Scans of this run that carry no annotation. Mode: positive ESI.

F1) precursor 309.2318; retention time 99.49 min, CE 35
moz=118.036 h=30
moz=144.048 h=6
moz=157.951 h=4
moz=192.112 h=100
moz=209.073 h=8
moz=210.091 h=11
moz=211.197 h=8
moz=222.138 h=6
moz=223.164 h=10
moz=224.157 h=8
moz=225.161 h=4
moz=266.253 h=4
moz=268.242 h=11
moz=291.225 h=4
moz=292.295 h=13
moz=294.237 h=7
moz=307.308 h=12

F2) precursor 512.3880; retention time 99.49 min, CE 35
moz=344.331 h=13
moz=356.393 h=13
moz=372.344 h=18
moz=373.323 h=21
moz=374.335 h=39
moz=386.370 h=18
moz=400.411 h=27
moz=413.358 h=12
moz=414.389 h=18
moz=428.515 h=11
moz=453.409 h=25
moz=470.488 h=27
moz=471.453 h=25
moz=482.495 h=32
moz=484.537 h=50
moz=493.503 h=21
moz=494.501 h=100
moz=495.579 h=13

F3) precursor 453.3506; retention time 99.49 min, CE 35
moz=203.051 h=17
moz=205.073 h=18
moz=215.067 h=23
moz=217.147 h=20
moz=229.101 h=36
moz=231.279 h=18
moz=243.202 h=47
moz=255.095 h=18
moz=257.155 h=36
moz=301.182 h=18
moz=313.170 h=38
moz=315.347 h=44
moz=327.274 h=41
moz=341.300 h=57
moz=354.410 h=19
moz=355.336 h=100
moz=369.411 h=58
moz=435.316 h=19

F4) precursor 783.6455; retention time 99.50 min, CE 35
moz=243.147 h=10
moz=327.356 h=11
moz=341.412 h=11
moz=355.440 h=17
moz=427.519 h=8
moz=453.470 h=100
moz=531.489 h=26
moz=631.669 h=9
moz=633.658 h=23
moz=643.654 h=34
moz=644.647 h=23
moz=645.651 h=31
moz=655.688 h=8
moz=657.714 h=12
moz=671.730 h=33
moz=684.865 h=20
moz=685.767 h=25
moz=765.672 h=31

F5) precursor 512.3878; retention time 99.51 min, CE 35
moz=356.427 h=20
moz=358.345 h=11
moz=372.403 h=20
moz=373.341 h=22
moz=374.360 h=44
moz=384.415 h=14
moz=386.361 h=15
moz=400.453 h=25
moz=413.378 h=12
moz=414.374 h=16
moz=428.528 h=11
moz=453.450 h=30
moz=468.510 h=12
moz=470.460 h=26
moz=471.429 h=23
moz=493.500 h=19
moz=494.489 h=100
moz=495.557 h=17

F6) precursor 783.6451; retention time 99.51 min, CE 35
moz=341.199 h=16
moz=355.376 h=19
moz=369.303 h=11
moz=453.418 h=100
moz=455.522 h=26
moz=531.077 h=10
moz=531.687 h=25
moz=545.536 h=12
moz=633.662 h=19
moz=643.638 h=18
moz=644.585 h=30
moz=645.662 h=36
moz=655.700 h=14
moz=657.719 h=16
moz=671.698 h=47
moz=684.757 h=20
moz=685.656 h=32
moz=765.766 h=32

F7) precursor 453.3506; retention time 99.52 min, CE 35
moz=193.134 h=21
moz=205.174 h=20
moz=215.040 h=25
moz=217.132 h=24
moz=229.141 h=43
moz=231.198 h=23
moz=243.089 h=59
moz=257.147 h=41
moz=271.272 h=21
moz=301.282 h=19
moz=313.247 h=40
moz=315.285 h=41
moz=327.293 h=40
moz=341.391 h=63
moz=354.373 h=23
moz=355.350 h=100
moz=369.413 h=54
moz=383.355 h=20

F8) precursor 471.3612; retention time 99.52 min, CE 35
moz=205.059 h=31
moz=219.087 h=39
moz=233.154 h=35
moz=247.164 h=38
moz=261.115 h=32
moz=317.325 h=30
moz=331.273 h=54
moz=332.313 h=60
moz=333.309 h=100
moz=345.305 h=46
moz=359.292 h=50
moz=373.344 h=77
moz=374.368 h=36
moz=387.369 h=39
moz=443.484 h=58
moz=444.473 h=40
moz=453.401 h=95
moz=454.517 h=64

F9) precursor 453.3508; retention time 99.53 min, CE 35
moz=203.112 h=20
moz=205.157 h=17
moz=215.061 h=19
moz=217.115 h=22
moz=229.195 h=33
moz=231.202 h=20
moz=243.131 h=41
moz=255.143 h=18
moz=257.175 h=35
moz=301.248 h=17
moz=313.272 h=24
moz=315.284 h=44
moz=327.253 h=40
moz=341.311 h=62
moz=354.287 h=20
moz=355.332 h=100
moz=369.395 h=52
moz=435.464 h=18

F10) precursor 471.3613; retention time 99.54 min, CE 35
moz=205.091 h=40
moz=219.097 h=42
moz=229.164 h=29
moz=243.145 h=28
moz=247.154 h=38
moz=261.160 h=32
moz=317.263 h=31
moz=331.148 h=55
moz=332.304 h=63
moz=333.294 h=100
moz=334.370 h=35
moz=345.314 h=73
moz=359.370 h=59
moz=373.342 h=74
moz=374.358 h=45
moz=443.514 h=61
moz=453.423 h=93
moz=454.481 h=68

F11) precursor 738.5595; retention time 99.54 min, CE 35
moz=500.433 h=62
moz=514.417 h=36
moz=569.900 h=35
moz=584.548 h=37
moz=598.571 h=68
moz=599.551 h=86
moz=600.518 h=98
moz=612.533 h=33
moz=624.487 h=43
moz=626.573 h=40
moz=639.681 h=39
moz=640.594 h=47
moz=682.741 h=64
moz=696.871 h=37
moz=697.740 h=64
moz=708.697 h=76
moz=710.741 h=100
moz=720.792 h=87

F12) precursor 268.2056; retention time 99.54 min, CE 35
moz=130.019 h=10
moz=168.059 h=11
moz=169.113 h=9
moz=170.051 h=13
moz=171.157 h=7
moz=182.090 h=94
moz=183.068 h=100
moz=184.096 h=33
moz=185.149 h=13
moz=196.088 h=58
moz=197.133 h=85
moz=198.139 h=38
moz=199.198 h=11
moz=210.237 h=12
moz=211.137 h=19
moz=212.094 h=10
moz=239.149 h=7
moz=241.248 h=9

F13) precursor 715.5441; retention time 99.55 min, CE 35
moz=431.498 h=10
moz=459.370 h=13
moz=461.341 h=10
moz=469.475 h=12
moz=547.480 h=11
moz=575.527 h=15
moz=576.473 h=16
moz=577.635 h=22
moz=589.612 h=11
moz=603.544 h=21
moz=617.634 h=13
moz=641.666 h=10
moz=659.758 h=15
moz=671.601 h=14
moz=685.693 h=19
moz=687.751 h=29
moz=696.730 h=11
moz=697.714 h=100

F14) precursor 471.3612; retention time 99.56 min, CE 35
moz=205.122 h=22
moz=219.170 h=25
moz=233.129 h=35
moz=247.164 h=29
moz=257.268 h=28
moz=261.251 h=27
moz=317.251 h=22
moz=331.359 h=44
moz=332.368 h=40
moz=333.316 h=85
moz=345.343 h=44
moz=359.388 h=52
moz=373.327 h=78
moz=374.318 h=23
moz=387.412 h=29
moz=443.476 h=41
moz=453.442 h=100
moz=454.485 h=35

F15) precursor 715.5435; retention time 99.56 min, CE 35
moz=400.031 h=20
moz=499.587 h=19
moz=545.627 h=25
moz=559.503 h=17
moz=571.400 h=23
moz=575.511 h=34
moz=576.566 h=35
moz=577.667 h=25
moz=586.793 h=16
moz=589.352 h=16
moz=603.754 h=22
moz=631.788 h=21
moz=669.740 h=20
moz=679.858 h=22
moz=685.556 h=17
moz=687.699 h=18
moz=696.659 h=25
moz=697.639 h=100

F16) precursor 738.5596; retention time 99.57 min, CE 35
moz=458.331 h=28
moz=500.484 h=31
moz=514.432 h=34
moz=584.540 h=36
moz=598.492 h=46
moz=599.606 h=71
moz=600.555 h=74
moz=612.617 h=56
moz=624.630 h=31
moz=626.426 h=33
moz=638.580 h=27
moz=639.709 h=32
moz=640.667 h=30
moz=682.786 h=71
moz=697.722 h=47
moz=708.742 h=70
moz=710.797 h=100
moz=720.815 h=52

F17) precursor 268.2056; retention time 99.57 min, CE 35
moz=130.013 h=11
moz=168.013 h=10
moz=169.054 h=9
moz=170.081 h=11
moz=181.220 h=7
moz=182.077 h=97
moz=183.068 h=100
moz=184.093 h=31
moz=185.137 h=10
moz=196.136 h=58
moz=197.132 h=76
moz=198.107 h=40
moz=199.193 h=10
moz=210.160 h=13
moz=211.142 h=19
moz=212.137 h=8
moz=214.232 h=7
moz=239.155 h=8

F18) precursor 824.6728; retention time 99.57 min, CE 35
moz=382.329 h=9
moz=482.532 h=9
moz=494.496 h=100
moz=495.569 h=10
moz=496.667 h=10
moz=512.620 h=46
moz=636.675 h=12
moz=684.753 h=9
moz=685.735 h=16
moz=686.699 h=23
moz=698.770 h=9
moz=712.737 h=15
moz=725.801 h=10
moz=783.856 h=12
moz=796.942 h=15
moz=806.065 h=17
moz=806.900 h=15
moz=807.835 h=9

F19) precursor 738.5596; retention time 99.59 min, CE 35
moz=554.474 h=30
moz=570.480 h=27
moz=586.624 h=27
moz=598.479 h=68
moz=599.473 h=74
moz=600.563 h=77
moz=610.575 h=26
moz=612.548 h=36
moz=626.581 h=44
moz=639.616 h=29
moz=640.731 h=48
moz=682.755 h=55
moz=696.660 h=35
moz=697.787 h=73
moz=708.760 h=49
moz=710.779 h=100
moz=719.948 h=42
moz=720.771 h=73

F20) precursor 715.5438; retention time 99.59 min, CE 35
moz=491.566 h=8
moz=493.358 h=7
moz=531.481 h=9
moz=559.625 h=9
moz=575.559 h=11
moz=576.463 h=16
moz=577.487 h=22
moz=631.552 h=7
moz=657.732 h=9
moz=659.725 h=12
moz=669.750 h=7
moz=679.284 h=8
moz=685.723 h=10
moz=686.844 h=8
moz=687.784 h=16
moz=696.594 h=10
moz=697.691 h=100
moz=698.762 h=8

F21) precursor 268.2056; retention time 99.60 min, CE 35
moz=130.018 h=9
moz=168.075 h=8
moz=169.075 h=7
moz=170.122 h=9
moz=182.037 h=100
moz=183.092 h=61
moz=184.134 h=26
moz=185.146 h=6
moz=196.083 h=64
moz=197.117 h=58
moz=198.116 h=22
moz=210.157 h=15
moz=211.163 h=13
moz=212.129 h=5
moz=214.172 h=8
moz=238.159 h=7
moz=240.218 h=7
moz=266.207 h=7

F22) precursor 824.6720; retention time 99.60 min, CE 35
moz=270.120 h=9
moz=382.412 h=12
moz=394.290 h=9
moz=468.325 h=9
moz=494.441 h=100
moz=512.460 h=48
moz=572.176 h=10
moz=636.701 h=9
moz=686.090 h=18
moz=686.746 h=14
moz=687.736 h=10
moz=698.656 h=9
moz=712.752 h=12
moz=725.665 h=9
moz=783.791 h=20
moz=805.608 h=9
moz=806.556 h=28
moz=807.221 h=8

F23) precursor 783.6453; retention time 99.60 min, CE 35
moz=355.383 h=14
moz=453.427 h=100
moz=454.480 h=23
moz=455.526 h=24
moz=531.463 h=23
moz=633.706 h=13
moz=643.633 h=21
moz=644.646 h=30
moz=645.623 h=30
moz=646.655 h=12
moz=657.605 h=19
moz=671.110 h=17
moz=671.770 h=27
moz=672.734 h=17
moz=685.678 h=29
moz=686.639 h=10
moz=765.766 h=18
moz=766.751 h=12

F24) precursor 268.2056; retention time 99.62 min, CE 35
moz=129.974 h=7
moz=156.043 h=4
moz=168.145 h=6
moz=170.084 h=8
moz=182.060 h=100
moz=183.102 h=25
moz=184.093 h=13
moz=196.119 h=57
moz=197.120 h=36
moz=198.135 h=11
moz=210.107 h=15
moz=211.128 h=9
moz=214.219 h=8
moz=238.227 h=8
moz=240.270 h=7
moz=252.264 h=4

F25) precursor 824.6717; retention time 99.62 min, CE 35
moz=382.401 h=11
moz=468.548 h=8
moz=494.535 h=100
moz=512.467 h=40
moz=672.580 h=8
moz=684.732 h=12
moz=685.721 h=16
moz=686.734 h=22
moz=687.778 h=8
moz=712.988 h=9
moz=724.833 h=12
moz=725.791 h=15
moz=726.851 h=18
moz=783.913 h=14
moz=796.840 h=18
moz=806.859 h=28
moz=807.962 h=8
moz=809.237 h=12

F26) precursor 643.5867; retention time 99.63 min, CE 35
moz=391.112 h=22
moz=419.342 h=22
moz=445.438 h=24
moz=472.468 h=39
moz=498.502 h=22
moz=503.365 h=27
moz=504.459 h=37
moz=505.456 h=51
moz=517.613 h=41
moz=531.540 h=37
moz=543.657 h=25
moz=544.518 h=28
moz=545.468 h=39
moz=546.513 h=27
moz=616.425 h=20
moz=625.687 h=100
moz=626.610 h=88
moz=627.549 h=34

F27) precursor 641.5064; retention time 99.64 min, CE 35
moz=265.239 h=6
moz=282.314 h=96
moz=283.332 h=5
moz=389.375 h=16
moz=390.343 h=16
moz=403.378 h=7
moz=406.765 h=8
moz=407.769 h=14
moz=501.497 h=6
moz=503.483 h=9
moz=515.401 h=6
moz=529.593 h=8
moz=543.607 h=11
moz=557.523 h=5
moz=594.641 h=100
moz=595.697 h=13
moz=622.571 h=16
moz=623.589 h=7

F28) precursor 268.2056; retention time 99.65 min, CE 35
moz=130.040 h=8
moz=144.090 h=4
moz=156.076 h=5
moz=168.062 h=8
moz=169.103 h=4
moz=170.068 h=8
moz=182.027 h=100
moz=183.075 h=26
moz=184.071 h=13
moz=196.104 h=53
moz=197.109 h=36
moz=198.129 h=12
moz=210.091 h=14
moz=211.149 h=7
moz=214.235 h=9
moz=224.194 h=4
moz=238.298 h=6
moz=240.284 h=6

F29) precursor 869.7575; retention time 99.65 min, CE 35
moz=245.283 h=51
moz=373.342 h=38
moz=407.140 h=8
moz=419.382 h=8
moz=489.216 h=9
moz=599.565 h=8
moz=617.718 h=32
moz=625.648 h=100
moz=642.417 h=20
moz=643.327 h=30
moz=728.944 h=8
moz=729.851 h=12
moz=730.883 h=16
moz=756.490 h=10
moz=769.692 h=10
moz=833.708 h=9
moz=851.118 h=27
moz=851.956 h=72

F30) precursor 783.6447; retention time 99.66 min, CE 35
moz=355.424 h=15
moz=453.454 h=100
moz=454.488 h=25
moz=455.492 h=22
moz=531.465 h=33
moz=532.467 h=11
moz=633.670 h=16
moz=634.595 h=11
moz=643.730 h=22
moz=644.657 h=25
moz=645.658 h=37
moz=646.653 h=14
moz=671.703 h=35
moz=672.714 h=18
moz=685.694 h=33
moz=686.684 h=15
moz=765.772 h=17
moz=766.824 h=14

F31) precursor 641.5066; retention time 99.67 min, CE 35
moz=265.271 h=6
moz=282.290 h=93
moz=389.329 h=12
moz=390.322 h=18
moz=391.292 h=4
moz=403.441 h=5
moz=406.916 h=11
moz=407.942 h=10
moz=417.441 h=5
moz=501.445 h=6
moz=503.491 h=8
moz=515.583 h=4
moz=529.503 h=4
moz=543.558 h=7
moz=594.668 h=100
moz=595.657 h=20
moz=622.691 h=15
moz=623.748 h=5

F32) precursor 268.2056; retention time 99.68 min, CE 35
moz=130.042 h=7
moz=168.023 h=7
moz=170.134 h=6
moz=182.017 h=100
moz=183.087 h=24
moz=184.059 h=16
moz=196.057 h=51
moz=197.112 h=32
moz=198.146 h=10
moz=210.071 h=12
moz=211.114 h=7
moz=214.148 h=7
moz=238.166 h=6
moz=240.290 h=4

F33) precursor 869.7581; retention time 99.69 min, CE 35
moz=245.259 h=51
moz=539.430 h=6
moz=599.498 h=9
moz=617.480 h=37
moz=625.518 h=100
moz=642.602 h=33
moz=643.259 h=14
moz=717.650 h=6
moz=730.581 h=7
moz=731.736 h=8
moz=739.679 h=9
moz=783.753 h=6
moz=823.034 h=7
moz=823.900 h=8
moz=849.878 h=8
moz=850.603 h=22
moz=851.907 h=56
moz=852.990 h=10

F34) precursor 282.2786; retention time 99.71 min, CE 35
moz=95.051 h=4
moz=135.133 h=5
moz=149.144 h=8
moz=163.099 h=10
moz=170.070 h=4
moz=191.220 h=6
moz=198.135 h=4
moz=247.218 h=82
moz=265.243 h=100

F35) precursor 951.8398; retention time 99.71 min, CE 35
moz=431.136 h=5
moz=449.261 h=7
moz=697.587 h=20
moz=701.402 h=11
moz=932.824 h=7
moz=933.828 h=9
moz=935.819 h=100

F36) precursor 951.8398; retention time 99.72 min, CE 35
moz=431.174 h=16
moz=449.156 h=6
moz=683.483 h=5
moz=697.616 h=24
moz=701.544 h=22
moz=935.922 h=100
moz=937.074 h=9

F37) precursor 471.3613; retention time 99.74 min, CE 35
moz=205.088 h=18
moz=219.156 h=22
moz=221.110 h=15
moz=233.205 h=19
moz=243.215 h=15
moz=247.254 h=20
moz=257.190 h=22
moz=317.318 h=19
moz=331.293 h=38
moz=332.403 h=24
moz=333.383 h=49
moz=345.294 h=42
moz=355.421 h=18
moz=359.334 h=29
moz=373.378 h=50
moz=387.348 h=19
moz=429.366 h=17
moz=453.374 h=100

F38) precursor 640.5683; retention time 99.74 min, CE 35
moz=247.178 h=6
moz=281.819 h=8
moz=369.320 h=4
moz=371.418 h=6
moz=387.156 h=9
moz=388.661 h=9
moz=389.332 h=76
moz=390.380 h=14
moz=406.860 h=57
moz=407.928 h=9
moz=430.218 h=5
moz=594.675 h=100
moz=611.667 h=8
moz=621.506 h=39
moz=622.530 h=18

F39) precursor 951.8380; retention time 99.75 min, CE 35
moz=431.047 h=19
moz=683.186 h=6
moz=697.764 h=23
moz=701.526 h=12
moz=932.807 h=5
moz=933.649 h=6
moz=934.823 h=10
moz=935.923 h=100

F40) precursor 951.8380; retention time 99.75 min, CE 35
moz=431.131 h=12
moz=433.298 h=4
moz=683.406 h=7
moz=697.609 h=19
moz=701.497 h=23
moz=935.880 h=100
moz=937.003 h=19

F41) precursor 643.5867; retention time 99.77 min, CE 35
moz=282.218 h=60
moz=283.319 h=45
moz=284.357 h=12
moz=392.313 h=19
moz=471.283 h=57
moz=497.460 h=31
moz=503.457 h=15
moz=514.485 h=12
moz=516.136 h=12
moz=530.500 h=14
moz=543.512 h=18
moz=544.615 h=20
moz=558.547 h=13
moz=596.717 h=98
moz=599.491 h=12
moz=614.804 h=20
moz=624.579 h=72
moz=625.576 h=100

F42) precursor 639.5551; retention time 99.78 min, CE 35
moz=205.074 h=4
moz=249.092 h=4
moz=369.195 h=12
moz=371.411 h=25
moz=373.328 h=6
moz=387.269 h=13
moz=388.752 h=6
moz=389.423 h=75
moz=406.916 h=53
moz=467.313 h=4
moz=551.094 h=5
moz=563.224 h=11
moz=581.453 h=5
moz=592.638 h=4
moz=611.617 h=40
moz=620.734 h=34
moz=621.577 h=100

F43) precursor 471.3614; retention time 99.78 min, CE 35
moz=205.130 h=14
moz=219.133 h=15
moz=233.258 h=14
moz=247.146 h=15
moz=261.126 h=12
moz=283.290 h=12
moz=317.323 h=12
moz=318.293 h=12
moz=331.309 h=24
moz=332.282 h=14
moz=333.399 h=36
moz=345.383 h=25
moz=355.320 h=12
moz=359.337 h=19
moz=373.328 h=32
moz=387.415 h=15
moz=443.494 h=31
moz=453.299 h=100

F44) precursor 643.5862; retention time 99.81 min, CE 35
moz=265.304 h=9
moz=283.263 h=43
moz=284.290 h=12
moz=392.437 h=11
moz=409.795 h=10
moz=471.441 h=52
moz=474.368 h=11
moz=497.473 h=27
moz=504.489 h=11
moz=516.695 h=12
moz=544.514 h=10
moz=596.655 h=100
moz=597.484 h=15
moz=599.504 h=18
moz=614.749 h=23
moz=624.620 h=52
moz=625.500 h=49
moz=626.713 h=9

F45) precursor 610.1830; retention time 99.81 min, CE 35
moz=221.090 h=5
moz=267.096 h=17
moz=281.066 h=11
moz=355.069 h=100
moz=370.977 h=5
moz=591.527 h=11
moz=592.644 h=6

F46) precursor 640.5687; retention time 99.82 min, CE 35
moz=265.325 h=7
moz=282.306 h=93
moz=390.328 h=13
moz=406.916 h=9
moz=408.003 h=10
moz=594.693 h=100
moz=595.711 h=4
moz=612.584 h=6
moz=622.622 h=25
moz=623.554 h=13

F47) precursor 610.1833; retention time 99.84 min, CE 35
moz=267.022 h=19
moz=281.058 h=9
moz=355.057 h=100
moz=371.073 h=5
moz=591.529 h=4

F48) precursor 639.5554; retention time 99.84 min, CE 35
moz=369.322 h=9
moz=371.343 h=14
moz=387.327 h=9
moz=388.726 h=17
moz=389.440 h=100
moz=406.246 h=15
moz=407.008 h=49
moz=411.307 h=8
moz=430.027 h=6
moz=563.159 h=8
moz=581.425 h=16
moz=603.609 h=5
moz=607.466 h=7
moz=611.020 h=10
moz=611.680 h=23
moz=620.885 h=31
moz=621.637 h=98
moz=622.449 h=5

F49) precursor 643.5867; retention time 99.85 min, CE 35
moz=282.290 h=56
moz=283.266 h=47
moz=284.315 h=15
moz=390.349 h=11
moz=391.723 h=14
moz=411.370 h=11
moz=471.473 h=77
moz=474.383 h=10
moz=497.516 h=47
moz=585.631 h=14
moz=595.972 h=10
moz=596.742 h=100
moz=599.476 h=26
moz=607.310 h=13
moz=615.425 h=15
moz=624.750 h=71
moz=625.595 h=79
moz=626.624 h=17

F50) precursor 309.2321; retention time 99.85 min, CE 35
moz=117.975 h=28
moz=143.993 h=5
moz=158.103 h=5
moz=192.106 h=100
moz=194.238 h=4
moz=208.138 h=5
moz=209.085 h=11
moz=210.087 h=12
moz=211.134 h=8
moz=222.152 h=6
moz=223.114 h=9
moz=224.109 h=9
moz=268.189 h=12
moz=281.349 h=4
moz=291.198 h=7
moz=292.254 h=14
moz=294.244 h=6
moz=307.235 h=12

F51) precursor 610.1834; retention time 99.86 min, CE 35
moz=221.035 h=5
moz=267.085 h=18
moz=281.071 h=10
moz=355.108 h=100
moz=370.980 h=4

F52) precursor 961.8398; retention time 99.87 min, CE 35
moz=373.267 h=8
moz=625.601 h=100
moz=641.903 h=5
moz=642.935 h=62
moz=888.018 h=17

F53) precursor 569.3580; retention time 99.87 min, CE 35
moz=369.253 h=10
moz=377.323 h=6
moz=379.376 h=10
moz=390.397 h=4
moz=405.230 h=8
moz=519.413 h=5
moz=537.414 h=100
moz=550.615 h=12
moz=551.481 h=11

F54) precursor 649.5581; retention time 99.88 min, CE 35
moz=245.259 h=6
moz=263.155 h=8
moz=311.265 h=8
moz=323.354 h=13
moz=351.279 h=15
moz=368.738 h=8
moz=369.412 h=40
moz=575.602 h=100
moz=585.599 h=5
moz=588.760 h=8
moz=589.673 h=6
moz=591.636 h=10
moz=592.756 h=25
moz=593.591 h=15
moz=612.829 h=8
moz=630.586 h=36
moz=631.490 h=53
moz=632.760 h=13

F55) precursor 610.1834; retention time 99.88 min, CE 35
moz=221.075 h=5
moz=267.020 h=15
moz=268.038 h=4
moz=281.079 h=9
moz=355.139 h=100
moz=356.127 h=29

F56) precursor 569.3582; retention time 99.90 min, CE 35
moz=369.278 h=10
moz=377.391 h=6
moz=379.327 h=11
moz=405.417 h=9
moz=423.273 h=4
moz=519.449 h=7
moz=537.422 h=100
moz=550.649 h=11
moz=551.502 h=10

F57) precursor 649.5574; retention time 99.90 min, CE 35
moz=245.253 h=9
moz=263.302 h=6
moz=311.209 h=10
moz=323.386 h=11
moz=351.346 h=11
moz=369.298 h=33
moz=575.589 h=100
moz=588.886 h=6
moz=589.726 h=8
moz=590.685 h=6
moz=591.470 h=6
moz=592.655 h=16
moz=593.353 h=37
moz=603.632 h=6
moz=617.549 h=5
moz=630.557 h=24
moz=631.533 h=53
moz=632.597 h=11

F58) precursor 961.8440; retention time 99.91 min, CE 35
moz=373.279 h=8
moz=625.480 h=100
moz=642.125 h=5
moz=642.995 h=46
moz=665.847 h=4
moz=887.931 h=15
moz=943.793 h=4

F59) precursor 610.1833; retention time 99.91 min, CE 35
moz=221.109 h=4
moz=267.032 h=15
moz=281.108 h=8
moz=355.095 h=100
moz=356.111 h=11
moz=370.972 h=6

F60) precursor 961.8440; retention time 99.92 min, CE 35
moz=373.313 h=9
moz=625.496 h=100
moz=626.653 h=24
moz=642.397 h=17
moz=643.127 h=44
moz=644.051 h=7
moz=887.949 h=14
moz=889.004 h=5

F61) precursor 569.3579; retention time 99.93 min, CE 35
moz=369.226 h=9
moz=377.377 h=7
moz=379.352 h=11
moz=391.329 h=5
moz=405.441 h=8
moz=519.401 h=6
moz=537.418 h=100
moz=550.776 h=7
moz=551.550 h=9

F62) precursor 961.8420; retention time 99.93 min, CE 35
moz=373.262 h=8
moz=625.525 h=100
moz=642.613 h=22
moz=643.288 h=25
moz=665.761 h=5
moz=888.026 h=20

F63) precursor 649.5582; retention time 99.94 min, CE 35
moz=311.247 h=12
moz=323.246 h=13
moz=351.277 h=25
moz=361.383 h=7
moz=369.249 h=52
moz=387.449 h=6
moz=575.068 h=24
moz=575.738 h=100
moz=588.620 h=7
moz=589.420 h=8
moz=591.207 h=15
moz=592.601 h=23
moz=593.430 h=43
moz=603.229 h=7
moz=613.707 h=9
moz=630.783 h=46
moz=631.565 h=58
moz=632.711 h=19

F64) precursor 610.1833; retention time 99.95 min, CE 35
moz=221.083 h=6
moz=267.049 h=16
moz=268.062 h=4
moz=281.121 h=8
moz=355.105 h=100
moz=356.135 h=27
moz=371.000 h=6

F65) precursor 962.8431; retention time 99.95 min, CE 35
moz=373.252 h=7
moz=429.340 h=5
moz=625.524 h=100
moz=626.643 h=21
moz=642.957 h=49
moz=644.162 h=10
moz=887.955 h=11

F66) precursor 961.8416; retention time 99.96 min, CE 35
moz=373.294 h=6
moz=429.392 h=4
moz=625.532 h=100
moz=626.651 h=20
moz=642.112 h=6
moz=642.951 h=49
moz=644.000 h=10
moz=887.921 h=11
moz=888.996 h=6

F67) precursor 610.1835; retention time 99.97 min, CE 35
moz=221.168 h=6
moz=222.074 h=6
moz=266.996 h=18
moz=268.059 h=11
moz=269.044 h=7
moz=281.060 h=12
moz=282.156 h=8
moz=355.085 h=82
moz=356.129 h=100
moz=357.129 h=53
moz=370.969 h=5
moz=372.072 h=6
moz=593.567 h=5
moz=594.553 h=4

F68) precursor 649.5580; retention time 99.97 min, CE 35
moz=245.195 h=7
moz=311.033 h=11
moz=323.323 h=11
moz=351.377 h=8
moz=368.753 h=11
moz=369.359 h=34
moz=370.387 h=13
moz=509.552 h=6
moz=575.579 h=100
moz=576.590 h=36
moz=589.406 h=6
moz=590.991 h=11
moz=592.778 h=12
moz=593.413 h=42
moz=594.337 h=14
moz=603.617 h=6
moz=631.652 h=22
moz=632.712 h=62

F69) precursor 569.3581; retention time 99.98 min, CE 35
moz=263.145 h=5
moz=369.259 h=9
moz=377.408 h=5
moz=379.371 h=10
moz=390.333 h=5
moz=391.294 h=4
moz=401.302 h=5
moz=405.354 h=8
moz=519.397 h=5
moz=520.462 h=5
moz=537.440 h=100
moz=538.429 h=35
moz=551.493 h=7
moz=552.507 h=5

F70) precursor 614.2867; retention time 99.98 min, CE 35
moz=223.146 h=8
moz=267.047 h=15
moz=267.998 h=15
moz=268.986 h=14
moz=282.113 h=10
moz=283.212 h=12
moz=287.168 h=8
moz=355.072 h=31
moz=356.184 h=66
moz=357.072 h=100
moz=358.110 h=94
moz=359.199 h=32
moz=553.436 h=11
moz=567.424 h=11
moz=581.462 h=8
moz=595.475 h=50
moz=596.597 h=26
moz=597.357 h=21

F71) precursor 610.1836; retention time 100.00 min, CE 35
moz=221.052 h=6
moz=222.138 h=4
moz=267.005 h=18
moz=268.066 h=10
moz=269.088 h=5
moz=281.174 h=9
moz=282.095 h=8
moz=355.071 h=81
moz=356.117 h=100
moz=357.075 h=36
moz=372.021 h=7
moz=593.585 h=8

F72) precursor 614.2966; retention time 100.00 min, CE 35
moz=221.118 h=9
moz=223.071 h=9
moz=267.177 h=11
moz=269.135 h=12
moz=270.095 h=9
moz=283.253 h=13
moz=355.166 h=25
moz=356.187 h=46
moz=357.142 h=100
moz=358.127 h=69
moz=359.060 h=31
moz=374.081 h=8
moz=415.365 h=9
moz=555.268 h=15
moz=567.583 h=18
moz=595.492 h=51
moz=596.559 h=27
moz=597.455 h=21

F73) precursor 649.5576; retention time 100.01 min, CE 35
moz=311.082 h=6
moz=323.271 h=7
moz=351.289 h=16
moz=352.353 h=5
moz=369.370 h=33
moz=519.217 h=6
moz=520.633 h=5
moz=575.600 h=100
moz=576.669 h=30
moz=591.587 h=5
moz=592.655 h=13
moz=593.355 h=37
moz=594.300 h=10
moz=613.691 h=8
moz=614.710 h=10
moz=617.857 h=7
moz=631.574 h=36
moz=632.664 h=54

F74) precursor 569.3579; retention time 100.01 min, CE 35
moz=263.203 h=5
moz=369.250 h=10
moz=377.205 h=6
moz=379.288 h=11
moz=390.080 h=5
moz=391.292 h=5
moz=401.370 h=5
moz=405.364 h=10
moz=519.504 h=5
moz=537.444 h=100
moz=538.427 h=36
moz=551.475 h=8
moz=552.524 h=4

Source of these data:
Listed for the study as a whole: Petroselinum crispum, blank sample
Mass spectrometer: LTQ-FT (Thermo Fisher Scientific)
Sample: tissue: root; treatment: cultivation shelf grown; organism: Petroselinum crispum
Data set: LC-MS analysis of parsley
Accession: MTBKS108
